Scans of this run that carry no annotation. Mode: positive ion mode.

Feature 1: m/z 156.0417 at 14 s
Strong at m/z 95.0596,109.0749.
Medium at m/z 110.0825.
Weak at m/z 81.0440,82.0531,83.0601,96.0675,102.9411,109.0505,110.0609,111.0554,111.0870,118.9205,120.9520,130.9459,136.9311,137.0696,138.9636.

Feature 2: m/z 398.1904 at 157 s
Strong at m/z 352.1884,398.1930.
Medium at m/z 316.1656,334.1753,353.1909.
Weak at m/z 110.0688,201.1270,209.0892,299.1390,301.1497,317.1606,335.1732,337.1736,354.1963,381.1896.

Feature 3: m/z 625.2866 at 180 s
Strong at m/z 622.0287.
Medium at m/z 623.0319.
Weak at m/z 287.1385,393.9701,415.9734,455.9872,475.9933,477.9901,540.0062,541.0089,558.0152.

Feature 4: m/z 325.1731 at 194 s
Strong at m/z 164.0701.
Medium at m/z 136.0753.
Weak at m/z 95.0850,96.0792,121.1012,124.0750,137.0776,164.1037,165.0737,182.0805,183.0829,210.1471,222.1102,223.1437,245.0903,250.1053,323.1476,323.2046.

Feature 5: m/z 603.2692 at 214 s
Strong at m/z 263.0807,415.1636.
Medium at m/z 227.0590,245.0694,416.1675.
Weak at m/z 228.0622,246.0738,264.0835,281.0905,417.1694,433.1737.

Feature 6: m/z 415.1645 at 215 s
Strong at m/z 227.0588,245.0695,263.0796.
Medium at m/z 209.0490.
Weak at m/z 123.0440,153.0195,171.0352,228.0614,229.0609,246.0724,247.0665,257.1008,264.0835,281.0912,283.1093,343.0845,413.2546,415.1634.

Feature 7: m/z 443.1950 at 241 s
Strong at m/z 241.0740,259.0847,277.0954.
Medium at m/z 142.0833,160.0977,223.0618,278.0986,295.1050,302.1955.
Weak at m/z 145.0276,177.0547,185.0493,242.0795,260.0862,266.1721,279.1014,441.2466,443.1963.

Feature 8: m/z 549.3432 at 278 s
Strong at m/z 300.1834.
Medium at m/z 299.1759,301.1839,425.2663,549.3403.
Weak at m/z 80.0505,109.0639,152.0712,197.0759,249.0601,251.0471,253.1164,271.1219,392.1297,426.1770,487.2993,547.3295,547.3663.

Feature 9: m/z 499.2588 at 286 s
Strong at m/z 287.1161,305.1267.
Medium at m/z 269.1061,306.1305.
Weak at m/z 231.0888,251.0960,257.1098,267.1184,270.1081,288.1198,323.1369,499.2578.

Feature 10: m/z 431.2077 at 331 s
Strong at m/z 133.0642.
Medium at m/z 120.0790,136.0603,429.2884.
Weak at m/z 106.0730,117.0682,134.0672,135.1172,159.1199,345.2389,391.1888.

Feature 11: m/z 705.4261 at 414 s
Strong at m/z 705.4181.
Weak at m/z 89.0574,107.0853,121.0640,133.0846,137.0603,177.1099,181.0840,291.2290,333.1776,661.3936,661.8957.

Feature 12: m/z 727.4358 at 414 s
Strong at m/z 727.4327.
Weak at m/z 133.0848,149.0959,155.1008,166.0909,175.1089,247.2013,253.1390,291.2277,341.1632,683.9144,724.4174.

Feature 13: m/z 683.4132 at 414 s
Strong at m/z 683.4080.
Weak at m/z 119.0874,133.0834,137.0559,147.1178,151.1110,177.1096,183.0656,196.0696,291.2322,325.1629,363.1737,583.3140,639.8900,645.4459.

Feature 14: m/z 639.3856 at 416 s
Strong at m/z 639.3815.
Weak at m/z 89.0580,133.0852,133.1011,137.0551,147.1107,237.1073,251.1287,277.1377,294.1485,295.1569,363.2153,637.3231,637.4521.

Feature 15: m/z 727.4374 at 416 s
Strong at m/z 727.4303.
Weak at m/z 133.0884,197.0768,265.1028,267.1315,725.4546,725.5120.

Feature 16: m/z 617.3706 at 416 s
Strong at m/z 540.0079,617.3689.
Medium at m/z 393.9731,477.9926,558.0175.
Weak at m/z 121.0611,125.9907,133.0856,245.9359,289.9426,331.9536,349.9642,353.9552,413.9781,415.9745,455.9853,475.9911,614.3492.

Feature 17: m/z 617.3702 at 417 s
Strong at m/z 540.0072,617.3716.
Medium at m/z 455.9924,475.9944,477.9926,558.0168.
Weak at m/z 269.9386,289.9454,309.9467,331.9536,333.9507,351.9604,353.9576,373.9655,393.9679,413.9768,415.9760,614.3578.

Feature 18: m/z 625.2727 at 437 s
Strong at m/z 622.0283.
Medium at m/z 623.0314.
Weak at m/z 331.9507,393.9691,413.9797,415.9745,455.9871,475.9941,477.9905,540.0063,541.0110,558.0197.

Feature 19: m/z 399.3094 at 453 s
Strong at m/z 399.3092.
Weak at m/z 95.0848,123.0392,149.1333,151.1466,209.0807,397.1695.

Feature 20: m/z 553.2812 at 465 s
Strong at m/z 551.2640,553.2838.
Medium at m/z 535.2753.
Weak at m/z 169.0979,181.0845,237.1075,323.1419,463.2457,464.2545,478.2349,479.2385,522.2623,523.2739,525.2819,536.2777,550.2549,550.6297,551.3557.

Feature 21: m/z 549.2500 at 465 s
Strong at m/z 549.2457.
Medium at m/z 375.1748,478.2396,493.2520,509.2780,521.2583.
Weak at m/z 123.0394,177.0947,319.1152,376.1754,431.2323,433.2085,479.2374,522.2604,523.2607,525.2889,535.2726,547.4943.

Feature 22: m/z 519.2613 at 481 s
Strong at m/z 519.2613.
Weak at m/z 123.0788,181.0833,207.0960,251.0467,255.1190,307.1066,363.1729,364.1715,517.3139,517.3693.

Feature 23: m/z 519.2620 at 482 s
Strong at m/z 519.2619.
Weak at m/z 113.0555,123.0435,123.0785,137.0545,181.0838,195.0953,219.0978,221.1119,307.1071,309.1721,363.1764,364.1787,449.2667,462.2395.

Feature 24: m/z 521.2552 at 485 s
Strong at m/z 519.2609,521.2563.
Weak at m/z 123.0406,197.0747,223.0904,237.1093,463.2443,519.3845.

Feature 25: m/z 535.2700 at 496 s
Strong at m/z 535.2706.
Weak at m/z 123.0409,137.0554,181.0829,195.0993,237.1110,251.1231,279.2263,299.0561,307.1027,307.1493,329.0916,463.2840,476.2499,497.2787,507.2598,533.2775,533.3653.

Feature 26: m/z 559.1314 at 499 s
Strong at m/z 559.1293.
Weak at m/z 123.0380,195.0978,196.1011,197.0762,209.0798,221.1149,223.0636,224.0651,225.0654,237.1092,295.1566,301.2122,357.0674,368.2144,541.4125,557.2849,557.4238.

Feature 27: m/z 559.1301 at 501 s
Strong at m/z 559.1309.
Weak at m/z 121.0588,123.0412,137.0956,179.1058,181.0835,183.0670,195.0998,197.0779,209.0794,211.0931,225.0450,227.0371,237.1097,251.1286,323.1422,557.2471,557.2994.

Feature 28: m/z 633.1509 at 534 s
Strong at m/z 633.1512.
Weak at m/z 123.0407,181.0826,193.0810,195.0982,197.0770,223.0650,285.0122,287.0150,299.0612,327.1458,329.1597,329.2455,357.0680,359.0587,385.1837,631.3347,631.4647.

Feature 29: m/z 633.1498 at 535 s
Strong at m/z 633.1488.
Weak at m/z 121.0624,123.0408,137.0566,179.0681,181.0825,195.0987,209.0785,223.0636,237.1107,271.1161,285.0121,295.1501,301.0650,329.1594,356.0766,357.0669,631.4662.

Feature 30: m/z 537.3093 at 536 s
Strong at m/z 537.3101.
Weak at m/z 123.0429,179.0702,181.0777,184.8883,209.0777,221.1113,223.0929,237.1053,249.1065,251.1253,265.1071,282.2735,295.1520,296.1540,309.1297,535.2830,535.3583.

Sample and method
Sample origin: Ceratotherium simum simum
Mass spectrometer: maXis
Preparation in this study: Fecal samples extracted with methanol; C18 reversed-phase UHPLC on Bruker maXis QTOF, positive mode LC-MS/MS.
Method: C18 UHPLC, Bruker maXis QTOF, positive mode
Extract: methanol
Material: feces
Dataset: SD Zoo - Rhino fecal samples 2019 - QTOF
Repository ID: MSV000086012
